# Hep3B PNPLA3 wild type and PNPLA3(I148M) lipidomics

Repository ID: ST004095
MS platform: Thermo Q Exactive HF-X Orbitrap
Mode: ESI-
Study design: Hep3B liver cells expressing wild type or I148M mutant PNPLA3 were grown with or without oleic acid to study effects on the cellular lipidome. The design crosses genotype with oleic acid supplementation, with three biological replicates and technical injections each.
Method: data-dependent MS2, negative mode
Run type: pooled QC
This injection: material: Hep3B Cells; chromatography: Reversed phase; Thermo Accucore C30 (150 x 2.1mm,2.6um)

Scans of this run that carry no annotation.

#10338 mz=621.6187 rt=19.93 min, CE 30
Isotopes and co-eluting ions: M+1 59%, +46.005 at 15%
Product m/z:
83.038; 92.063; 166.896; 210.963; 249.759; 266.030; 533.797; 543.353
Height:
93; 78; 85; 81; 100; 86; 98; 95

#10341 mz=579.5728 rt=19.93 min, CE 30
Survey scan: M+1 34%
Product m/z:
96.996; 187.881; 214.987; 214.997; 226.046; 254.799; 257.934; 285.174; 355.319; 405.172; 423.870; 579.574
Height:
34; 37; 33; 100; 38; 34; 33; 36; 34; 39; 37; 64

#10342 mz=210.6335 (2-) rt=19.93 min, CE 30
Product m/z:
56.971; 61.709; 68.304; 71.213; 81.020; 94.248; 96.459; 112.985; 116.782; 118.038; 145.133; 165.131; 167.107; 196.679; 214.639; 290.407; 302.823; 362.901
Height:
32; 27; 25; 33; 27; 30; 33; 90; 27; 35; 31; 30; 37; 30; 100; 31; 45; 30

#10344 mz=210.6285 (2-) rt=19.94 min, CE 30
Product m/z:
62.922; 75.354; 83.348; 90.190; 100.518; 105.540; 112.984; 130.496; 143.617; 167.107; 214.625; 214.635; 222.657; 234.592; 323.270
Height:
42; 38; 36; 35; 36; 38; 92; 41; 41; 40; 47; 100; 41; 37; 45

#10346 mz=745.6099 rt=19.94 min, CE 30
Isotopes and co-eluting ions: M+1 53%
Product m/z:
167.983; 177.065; 302.824; 302.845; 471.255; 704.346; 704.445
Height:
21; 22; 100; 40; 25; 22; 38

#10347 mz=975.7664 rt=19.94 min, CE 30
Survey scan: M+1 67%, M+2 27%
Product m/z:
70.985; 195.944; 302.816; 302.834; 367.896; 560.182
Height:
21; 24; 31; 100; 23; 25

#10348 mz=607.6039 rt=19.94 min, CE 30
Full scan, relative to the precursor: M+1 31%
Product m/z:
50.951; 75.926; 194.185; 291.153; 302.837; 386.117; 401.166
Height:
71; 82; 71; 79; 93; 100; 97

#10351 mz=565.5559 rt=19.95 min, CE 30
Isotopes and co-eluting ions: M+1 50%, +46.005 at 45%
Product m/z:
62.022; 255.299; 302.830; 357.940; 377.038; 466.342; 557.846
Height:
28; 28; 100; 29; 29; 29; 30

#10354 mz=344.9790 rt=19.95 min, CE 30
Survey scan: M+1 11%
Product m/z:
59.075; 76.109; 99.996; 280.983; 302.821; 302.842
Height:
25; 26; 28; 100; 90; 72

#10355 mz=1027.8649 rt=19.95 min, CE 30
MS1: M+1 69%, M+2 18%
Product m/z:
137.896; 143.952; 302.833; 344.103; 701.856; 924.061
Height:
27; 26; 100; 30; 36; 32

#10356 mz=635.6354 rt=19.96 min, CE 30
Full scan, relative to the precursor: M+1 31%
Product m/z:
62.029; 87.021; 179.997; 196.039; 232.205; 302.824; 552.129
Height:
57; 39; 43; 45; 41; 100; 46

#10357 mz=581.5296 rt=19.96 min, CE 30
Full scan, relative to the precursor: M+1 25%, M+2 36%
Product m/z:
66.888; 119.976; 145.123; 202.874; 295.147; 302.826; 333.020; 381.158; 456.350; 477.895; 522.032; 523.584; 541.085; 541.136
Height:
69; 70; 83; 67; 76; 100; 72; 75; 83; 69; 84; 75; 78; 68

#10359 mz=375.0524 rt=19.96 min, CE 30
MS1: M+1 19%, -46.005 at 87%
Product m/z:
76.038; 81.920; 132.020; 134.852; 190.041; 211.947; 217.225; 219.949; 254.231; 272.930; 302.827
Height:
50; 49; 53; 59; 53; 100; 58; 56; 57; 58; 79

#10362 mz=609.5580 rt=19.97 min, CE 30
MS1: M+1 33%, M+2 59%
Product m/z:
76.939; 134.132; 138.143; 302.835; 357.652; 408.383; 426.294
Height:
61; 63; 69; 100; 61; 77; 64

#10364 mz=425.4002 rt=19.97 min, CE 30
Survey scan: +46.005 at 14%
Product m/z:
59.013; 62.041; 84.016; 198.155; 289.731; 302.837; 411.405
Height:
40; 45; 35; 36; 38; 100; 38

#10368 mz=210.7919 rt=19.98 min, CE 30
Product m/z:
64.581; 80.153; 112.984; 157.370; 167.107; 179.620
Height:
30; 26; 100; 25; 33; 23

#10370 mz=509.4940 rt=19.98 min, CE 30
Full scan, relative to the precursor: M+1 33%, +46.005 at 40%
Product m/z:
54.930; 59.013; 65.036; 88.897; 142.985; 205.815; 210.907; 210.935; 288.029; 296.171; 388.233; 393.708; 411.004; 461.515; 509.493
Height:
56; 88; 56; 52; 52; 54; 99; 100; 68; 50; 62; 54; 59; 58; 92

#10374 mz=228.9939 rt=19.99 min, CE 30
Product m/z:
57.897; 68.995; 71.047; 112.984; 124.122; 127.083; 155.905; 182.988; 196.915
Height:
6; 8; 5; 100; 6; 6; 5; 37; 9

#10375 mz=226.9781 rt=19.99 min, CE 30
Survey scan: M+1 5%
Product m/z:
68.995; 112.984
Height:
18; 100

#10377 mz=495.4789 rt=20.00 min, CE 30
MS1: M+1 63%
Product m/z:
104.998; 136.051; 165.081; 168.098; 185.965; 191.914; 210.978; 210.998; 223.176; 302.833; 379.133; 433.115; 444.407
Height:
73; 63; 63; 62; 66; 56; 66; 100; 63; 81; 61; 75; 74

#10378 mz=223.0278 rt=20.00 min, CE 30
Product m/z:
58.997; 60.992; 67.003; 161.885; 162.893; 223.028
Height:
14; 16; 15; 20; 33; 100

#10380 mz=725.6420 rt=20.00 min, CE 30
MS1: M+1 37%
Product m/z:
92.899; 103.994; 137.166; 179.804; 253.050; 288.073; 302.826
Height:
55; 52; 49; 49; 49; 49; 100

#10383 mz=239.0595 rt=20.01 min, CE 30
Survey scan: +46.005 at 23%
Product m/z:
91.021; 102.956; 195.138; 223.028
Height:
9; 8; 29; 100

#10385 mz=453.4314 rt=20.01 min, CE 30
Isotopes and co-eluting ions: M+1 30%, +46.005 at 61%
Product m/z:
60.964; 61.968; 71.047; 71.049; 72.987; 146.818; 167.065; 193.870; 211.250; 213.058; 213.069; 213.082; 248.094; 302.825; 453.431
Height:
21; 25; 22; 24; 23; 22; 23; 22; 38; 42; 100; 22; 25; 30; 35

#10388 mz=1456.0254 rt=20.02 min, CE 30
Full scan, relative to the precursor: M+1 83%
Product m/z:
152.995; 281.249; 417.241; 435.251
Height:
31; 100; 14; 6

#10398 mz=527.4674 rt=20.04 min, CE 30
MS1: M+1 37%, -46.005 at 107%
Product m/z:
55.029; 156.121; 165.119; 193.101; 205.039; 210.830; 302.824; 494.847; 527.466
Height:
31; 30; 34; 35; 35; 67; 42; 48; 100

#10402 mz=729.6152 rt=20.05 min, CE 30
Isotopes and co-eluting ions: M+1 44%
Product m/z:
87.071; 99.067; 126.996; 213.941; 280.958; 302.829; 302.856; 460.050; 483.685
Height:
43; 39; 40; 41; 42; 100; 41; 54; 50

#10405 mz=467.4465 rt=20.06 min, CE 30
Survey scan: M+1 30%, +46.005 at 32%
Product m/z:
135.016; 152.159; 211.155; 211.173; 225.002; 302.834; 327.749; 467.446
Height:
20; 22; 100; 72; 20; 32; 21; 37

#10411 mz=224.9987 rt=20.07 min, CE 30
Product m/z:
99.852; 111.005; 181.008; 196.120; 196.991; 224.998
Height:
17; 100; 45; 17; 19; 84

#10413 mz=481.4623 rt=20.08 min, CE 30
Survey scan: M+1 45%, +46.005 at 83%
Product m/z:
64.887; 118.970; 142.062; 184.126; 211.071; 211.169; 275.301; 302.830; 361.774; 365.908; 451.456; 481.463
Height:
31; 38; 34; 36; 100; 33; 41; 59; 35; 30; 35; 44

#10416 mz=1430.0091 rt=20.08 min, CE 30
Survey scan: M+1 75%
Product m/z:
151.943; 152.995; 255.233; 262.083; 281.249; 302.833; 417.241; 1246.190
Height:
9; 43; 37; 11; 100; 31; 20; 11

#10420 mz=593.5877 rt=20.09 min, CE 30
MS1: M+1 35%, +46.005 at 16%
Product m/z:
59.010; 59.013; 62.000; 193.980; 288.857; 302.838; 504.027; 593.588
Height:
52; 64; 59; 47; 53; 100; 58; 78

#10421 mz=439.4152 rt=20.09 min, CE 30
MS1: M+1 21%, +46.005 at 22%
Product m/z:
132.989; 302.836; 418.971; 439.417
Height:
42; 64; 50; 100

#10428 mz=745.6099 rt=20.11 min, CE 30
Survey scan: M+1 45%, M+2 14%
Product m/z:
62.058; 71.059; 127.910; 188.015; 302.836; 320.823; 393.359
Height:
34; 35; 33; 38; 100; 39; 40

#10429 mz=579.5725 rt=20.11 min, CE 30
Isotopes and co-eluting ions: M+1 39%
Product m/z:
87.061; 146.187; 156.193; 189.809; 242.017; 253.889; 277.852; 302.834; 386.956; 396.770; 533.018
Height:
84; 100; 93; 88; 85; 98; 84; 99; 75; 88; 94

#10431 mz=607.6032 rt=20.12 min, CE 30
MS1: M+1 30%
Product m/z:
71.026; 82.915; 83.079; 357.349; 359.073; 607.606
Height:
47; 45; 48; 49; 52; 100

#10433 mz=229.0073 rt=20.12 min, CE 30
Product m/z:
53.029; 54.939; 68.994; 76.090; 84.990; 101.093; 112.984; 132.991; 141.989; 182.988; 196.915; 201.119; 206.929; 209.041
Height:
4; 5; 8; 6; 7; 5; 100; 5; 5; 43; 8; 5; 5; 5

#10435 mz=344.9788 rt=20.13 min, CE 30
Product m/z:
100.001; 163.090; 209.116; 230.204; 280.983; 302.821
Height:
24; 24; 23; 29; 100; 23

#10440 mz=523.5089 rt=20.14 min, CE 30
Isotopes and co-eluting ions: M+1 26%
Product m/z:
67.981; 71.892; 76.066; 133.997; 210.009; 302.829; 351.385; 523.510
Height:
62; 67; 60; 61; 60; 100; 70; 77

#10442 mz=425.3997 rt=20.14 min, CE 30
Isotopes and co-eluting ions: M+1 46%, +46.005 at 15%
Product m/z:
76.892; 108.889; 162.924; 260.119; 274.065; 302.830; 302.847; 321.226; 407.766; 425.402
Height:
20; 20; 20; 20; 18; 100; 35; 20; 20; 37

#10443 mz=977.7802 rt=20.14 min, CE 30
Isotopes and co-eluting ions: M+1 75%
Product m/z:
75.886; 78.877; 128.959; 168.211; 213.097; 276.876; 298.771; 302.829; 378.903; 453.302; 503.840; 527.664; 594.985; 656.545; 705.164; 720.479; 961.844; 964.116
Height:
16; 15; 15; 16; 17; 17; 16; 100; 15; 16; 15; 18; 17; 19; 30; 19; 17; 20

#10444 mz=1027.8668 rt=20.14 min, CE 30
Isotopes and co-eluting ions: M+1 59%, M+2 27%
Product m/z:
95.889; 109.097; 155.193; 156.946; 208.160; 226.032; 233.232; 302.824; 478.011; 545.564; 681.809; 701.301; 889.408
Height:
28; 30; 28; 32; 31; 30; 37; 100; 31; 41; 38; 33; 34

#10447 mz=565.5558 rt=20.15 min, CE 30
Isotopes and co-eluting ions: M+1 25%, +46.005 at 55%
Product m/z:
61.989; 66.076; 302.833; 323.325; 341.892; 433.995; 437.496; 449.465; 452.294; 496.221; 549.400
Height:
32; 27; 100; 28; 41; 29; 28; 34; 35; 32; 30

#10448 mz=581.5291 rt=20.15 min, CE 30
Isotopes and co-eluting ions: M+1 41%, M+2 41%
Product m/z:
160.121; 183.975; 281.140; 302.834; 322.868; 330.071; 380.667; 440.111
Height:
21; 18; 22; 100; 20; 18; 22; 20

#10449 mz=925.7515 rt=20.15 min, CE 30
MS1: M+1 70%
Product m/z:
88.891; 181.148; 187.992; 210.980; 213.174; 217.771; 302.828; 379.133; 395.326; 409.819; 432.063; 701.497; 765.470; 870.695
Height:
25; 22; 25; 24; 25; 22; 100; 23; 24; 26; 24; 40; 29; 29

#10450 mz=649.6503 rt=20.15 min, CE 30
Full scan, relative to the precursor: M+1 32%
Product m/z:
55.955; 302.831; 369.793; 649.650
Height:
49; 100; 49; 86

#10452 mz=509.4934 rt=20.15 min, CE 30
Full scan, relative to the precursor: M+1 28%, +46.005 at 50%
Product m/z:
59.013; 210.794; 210.805; 302.830; 329.970; 377.804; 399.911; 441.655
Height:
11; 100; 15; 26; 10; 9; 8; 9

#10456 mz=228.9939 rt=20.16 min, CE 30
Product m/z:
68.995; 103.091; 112.984; 182.988; 196.915; 206.249
Height:
5; 4; 100; 25; 5; 5

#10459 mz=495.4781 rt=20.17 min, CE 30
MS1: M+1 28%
Product m/z:
59.013; 62.034; 110.975; 150.115; 210.988; 211.034; 258.805; 302.824; 302.842; 470.333; 495.478
Height:
42; 48; 45; 36; 71; 39; 37; 100; 42; 43; 68

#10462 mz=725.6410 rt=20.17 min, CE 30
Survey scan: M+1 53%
Product m/z:
174.899; 175.043; 218.149; 297.873; 302.837; 302.916; 556.182; 593.065; 595.013
Height:
34; 40; 40; 44; 100; 40; 44; 38; 38

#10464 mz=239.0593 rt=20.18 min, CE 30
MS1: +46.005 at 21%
Product m/z:
62.022; 86.109; 95.117; 112.984; 118.000; 123.966; 128.834; 132.876; 151.112; 151.197; 195.139; 223.028
Height:
10; 10; 9; 9; 9; 8; 10; 10; 11; 11; 21; 100

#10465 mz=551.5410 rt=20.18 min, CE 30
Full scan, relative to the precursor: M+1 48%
Product m/z:
166.837; 167.808; 210.968; 210.977; 210.990; 302.822; 302.839; 326.095; 544.550
Height:
11; 11; 14; 100; 30; 19; 18; 13; 12

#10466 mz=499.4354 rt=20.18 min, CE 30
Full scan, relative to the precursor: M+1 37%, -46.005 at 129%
Product m/z:
206.073; 210.958; 302.830; 348.351; 390.378; 424.941; 440.031; 472.982
Height:
64; 62; 100; 65; 59; 68; 56; 55

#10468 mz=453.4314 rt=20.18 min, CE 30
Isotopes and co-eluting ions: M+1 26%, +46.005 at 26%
Product m/z:
59.013; 98.032; 115.931; 211.253; 302.822; 302.842; 331.815; 453.430
Height:
33; 34; 30; 70; 100; 84; 40; 37

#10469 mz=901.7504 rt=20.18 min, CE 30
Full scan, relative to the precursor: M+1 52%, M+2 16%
Product m/z:
70.977; 71.003; 90.036; 116.841; 137.160; 218.112; 289.823; 302.834; 324.183; 357.310; 595.684; 602.147; 602.198; 711.600
Height:
43; 41; 50; 41; 43; 48; 43; 100; 50; 55; 48; 53; 58; 46

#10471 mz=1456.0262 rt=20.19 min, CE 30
Product m/z:
152.995; 281.249; 283.264; 302.832; 306.002; 417.241; 435.252; 829.153
Height:
30; 100; 5; 10; 4; 13; 10; 5

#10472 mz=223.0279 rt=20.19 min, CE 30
Product m/z:
161.885; 162.892; 183.007; 190.887; 213.064; 213.076; 221.134; 223.028
Height:
15; 27; 15; 15; 45; 21; 13; 100

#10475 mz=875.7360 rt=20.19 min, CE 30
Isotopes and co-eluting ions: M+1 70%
Product m/z:
62.053; 66.883; 166.059; 266.074; 302.835; 429.745; 438.328; 455.360
Height:
30; 29; 36; 28; 100; 29; 35; 32

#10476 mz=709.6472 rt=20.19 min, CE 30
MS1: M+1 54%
Product m/z:
63.094; 65.996; 90.869; 399.319; 560.832
Height:
83; 83; 79; 80; 100

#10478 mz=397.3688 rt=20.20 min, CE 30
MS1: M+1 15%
Product m/z:
66.950; 88.082; 179.145; 187.943; 249.742; 252.009; 306.795; 336.962; 397.370
Height:
67; 58; 78; 69; 72; 70; 71; 71; 100
